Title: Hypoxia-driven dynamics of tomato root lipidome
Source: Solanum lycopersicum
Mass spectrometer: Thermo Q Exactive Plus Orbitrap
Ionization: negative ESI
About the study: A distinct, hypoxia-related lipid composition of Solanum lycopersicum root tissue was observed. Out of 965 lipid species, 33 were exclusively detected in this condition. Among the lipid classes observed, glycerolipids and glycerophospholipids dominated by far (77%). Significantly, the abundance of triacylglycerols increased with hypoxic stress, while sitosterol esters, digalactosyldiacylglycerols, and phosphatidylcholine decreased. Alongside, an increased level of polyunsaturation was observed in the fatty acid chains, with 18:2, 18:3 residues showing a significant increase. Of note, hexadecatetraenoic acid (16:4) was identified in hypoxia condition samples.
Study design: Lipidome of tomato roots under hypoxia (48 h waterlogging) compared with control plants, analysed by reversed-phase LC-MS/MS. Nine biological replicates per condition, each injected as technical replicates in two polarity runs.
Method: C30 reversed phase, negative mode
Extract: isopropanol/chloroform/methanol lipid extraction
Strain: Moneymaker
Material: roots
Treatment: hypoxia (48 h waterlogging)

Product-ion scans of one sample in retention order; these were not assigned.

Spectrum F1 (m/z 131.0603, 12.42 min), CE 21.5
(51.0662 3%)
(59.0124 3%)
(71.0948 8%)
(71.1003 10%)
(71.1037 8%)
(85.0644 6%)
(87.0437 17%)
(99.9243 31%)
(113.9249 100%)
(131.0604 89%)

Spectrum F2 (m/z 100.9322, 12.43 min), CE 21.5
(99.9244 25%)
(100.8977 1%)
(100.9247 21%)
(100.9322 100%)
(100.9639 1%)

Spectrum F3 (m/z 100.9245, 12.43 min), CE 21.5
(99.9244 34%)
(100.8986 1%)
(100.9246 31%)
(100.9322 100%)
(100.9668 1%)

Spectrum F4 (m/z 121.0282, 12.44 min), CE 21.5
(50.9725 3%)
(94.0282 4%)
(121.0282 100%)

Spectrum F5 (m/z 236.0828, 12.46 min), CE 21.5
(91.9298 30%)
(103.9188 27%)
(107.9244 11%)
(111.1114 8%)
(174.0091 38%)
(176.0247 75%)
(178.0406 100%)
(236.0833 23%)

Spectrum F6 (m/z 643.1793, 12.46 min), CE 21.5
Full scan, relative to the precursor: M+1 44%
(58.9802 7%)
(70.0810 16%)
(70.0852 43%)
(100.9322 16%)
(115.9196 32%)
(158.9746 100%)
(178.9221 6%)
(451.3814 33%)

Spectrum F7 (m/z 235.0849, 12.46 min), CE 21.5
(90.9320 59%)
(95.9032 23%)
(95.9788 22%)
(102.9322 37%)
(103.9189 25%)
(142.8794 25%)
(145.0153 100%)
(146.9581 40%)
(178.0399 27%)
(178.9515 28%)
(193.1744 23%)
(219.1918 24%)

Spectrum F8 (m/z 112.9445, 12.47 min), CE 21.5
(68.8839 5%)
(68.9942 100%)

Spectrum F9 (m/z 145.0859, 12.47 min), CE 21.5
(70.9219 6%)
(83.0488 5%)
(99.0802 2%)
(99.9244 4%)
(100.9322 47%)
(101.0595 5%)
(101.9323 6%)
(115.9194 100%)
(116.9195 10%)
(116.9273 4%)
(145.0859 3%)

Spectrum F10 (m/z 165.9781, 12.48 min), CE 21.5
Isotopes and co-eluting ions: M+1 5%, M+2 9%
(57.9742 1%)
(70.0962 2%)
(70.1005 3%)
(134.0063 1%)
(165.9781 100%)

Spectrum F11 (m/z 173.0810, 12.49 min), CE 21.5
(59.0123 8%)
(70.8892 26%)
(72.9158 4%)
(99.0069 6%)
(99.9242 10%)
(100.9319 5%)
(105.1228 4%)
(111.0801 55%)
(115.9193 10%)
(116.9272 19%)
(127.1118 5%)
(129.0897 5%)
(173.0810 100%)

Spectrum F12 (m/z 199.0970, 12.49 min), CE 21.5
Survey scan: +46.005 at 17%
(83.0600 14%)
(93.9444 13%)
(96.9250 18%)
(107.0796 13%)
(108.8822 13%)
(109.0190 15%)
(110.9417 26%)
(111.0801 11%)
(155.1066 56%)
(156.8936 31%)
(166.8902 33%)
(199.0974 100%)

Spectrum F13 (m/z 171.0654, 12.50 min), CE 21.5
(90.0314 11%)
(127.0750 100%)
(150.8407 10%)
(171.0650 75%)

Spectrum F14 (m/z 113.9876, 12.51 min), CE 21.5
(53.0268 3%)
(53.9804 4%)
(68.9942 100%)
(69.9976 87%)
(82.0461 4%)
(93.8849 3%)
(97.9300 26%)
(113.9878 17%)

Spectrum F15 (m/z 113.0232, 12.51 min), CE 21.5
(68.9942 100%)

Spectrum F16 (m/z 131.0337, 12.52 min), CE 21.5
(53.0102 10%)
(70.9417 9%)
(85.0642 17%)
(87.0437 59%)
(99.9243 30%)
(113.9248 100%)
(114.0318 10%)
(121.1218 9%)
(126.8798 10%)
(131.0335 22%)

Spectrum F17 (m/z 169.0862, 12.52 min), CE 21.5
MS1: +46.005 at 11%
(71.0487 10%)
(100.1249 6%)
(108.1017 8%)
(125.0594 18%)
(125.0958 100%)
(169.0862 47%)

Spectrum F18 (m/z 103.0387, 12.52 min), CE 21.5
(57.0331 100%)
(59.0486 28%)
(63.0121 10%)
(100.9244 15%)
(103.0387 36%)

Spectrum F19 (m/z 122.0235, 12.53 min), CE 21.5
(71.0954 21%)
(71.1008 40%)
(71.1042 27%)
(94.0283 38%)
(122.0234 100%)

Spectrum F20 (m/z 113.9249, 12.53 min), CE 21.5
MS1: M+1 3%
(68.9943 48%)
(69.9976 40%)
(84.9348 2%)
(97.9298 13%)
(113.9249 100%)

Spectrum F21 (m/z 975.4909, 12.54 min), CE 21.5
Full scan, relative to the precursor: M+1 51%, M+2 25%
(90.9321 11%)
(91.9299 10%)
(103.9298 4%)
(146.9223 34%)
(147.9202 25%)
(148.9378 4%)
(149.9359 100%)
(192.9277 23%)
(193.9262 67%)
(219.0844 5%)
(250.1310 3%)
(423.1574 3%)
(433.9269 4%)
(732.4849 3%)

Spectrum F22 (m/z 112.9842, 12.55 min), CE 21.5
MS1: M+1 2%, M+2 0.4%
(68.9943 100%)
(112.9842 9%)

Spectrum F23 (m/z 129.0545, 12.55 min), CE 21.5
(84.8641 20%)
(84.9835 60%)
(85.0280 100%)
(99.9244 62%)
(129.0542 31%)

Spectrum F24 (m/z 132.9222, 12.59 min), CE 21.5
(100.9322 6%)
(115.9194 100%)
(116.9196 4%)
(132.9222 19%)

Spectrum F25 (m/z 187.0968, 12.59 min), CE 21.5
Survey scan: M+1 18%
(53.9114 3%)
(59.0123 3%)
(125.0959 55%)
(142.8971 12%)
(143.8979 15%)
(145.8404 3%)
(158.8921 18%)
(159.8925 25%)
(187.0969 100%)

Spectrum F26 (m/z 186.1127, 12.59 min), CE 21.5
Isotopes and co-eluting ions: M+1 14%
(71.0994 8%)
(71.1034 10%)
(80.1126 4%)
(97.0642 5%)
(125.0960 54%)
(142.8969 14%)
(158.8923 19%)
(186.1125 100%)

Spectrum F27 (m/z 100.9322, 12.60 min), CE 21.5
(52.9590 1%)
(55.0255 1%)
(86.0213 1%)
(100.9322 100%)

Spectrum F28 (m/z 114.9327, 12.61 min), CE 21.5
(68.9942 15%)
(71.0487 3%)
(71.0943 11%)
(97.9298 9%)
(99.9244 68%)
(114.9328 100%)

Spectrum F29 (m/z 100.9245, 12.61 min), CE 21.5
(68.9832 3%)
(75.0175 3%)
(83.8938 2%)
(100.9247 100%)

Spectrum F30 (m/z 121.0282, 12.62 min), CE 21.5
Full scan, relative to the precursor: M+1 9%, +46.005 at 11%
(58.5518 4%)
(69.8438 4%)
(70.4409 22%)
(70.4451 7%)
(70.7635 4%)
(87.7742 5%)
(90.6910 4%)
(94.4066 5%)
(97.7085 4%)
(105.4311 5%)
(121.0282 100%)
